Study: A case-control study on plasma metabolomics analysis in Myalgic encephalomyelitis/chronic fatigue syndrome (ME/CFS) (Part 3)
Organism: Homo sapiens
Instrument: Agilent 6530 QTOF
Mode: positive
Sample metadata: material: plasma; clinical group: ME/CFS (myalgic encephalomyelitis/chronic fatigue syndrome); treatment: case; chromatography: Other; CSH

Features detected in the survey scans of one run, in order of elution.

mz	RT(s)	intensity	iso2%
940.828	610	6.7e3	-
884.768	610	4.3e3	-
464.374	611	7.1e3	-
782.721	611	5.7e3	-
910.782	611	5.4e3	-
566.946	611	3.6e3	-
975.809	611	3.4e3	-
230.140	611	2.9e3	-
305.245	611	2.7e3	-
978.835	611	2.7e3	-
778.587	611	2.5e3	-
283.257	611	2.4e3	-
927.758	611	9.2e3	-
674.594	611	9.1e3	-
1368.150	611	6.9e3	63
716.632	611	5.7e3	-
711.546	611	5.2e3	-
974.812	611	3.0e3	-
523.884	611	2.4e3	-
1041.939	611	2.4e3	-
808.740	612	8.2e3	-
206.090	612	5.4e3	-
368.268	612	4.2e3	-
381.285	612	3.9e3	-
150.026	612	3.5e3	-
953.764	612	3.2e3	-
281.165	612	3.2e3	-
967.852	612	2.8e3	-
272.260	612	2.2e3	-
779.597	612	2.1e3	-
975.816	612	3.2e3	-
188.057	613	3.6e3	-
1032.888	613	3.1e3	-
151.096	613	2.8e3	-
1006.877	613	8.9e3	-
1018.879	613	7.3e3	32
747.686	613	6.8e3	-
523.878	613	2.9e3	-
198.181	614	2.7e3	-
1033.894	614	2.5e3	-
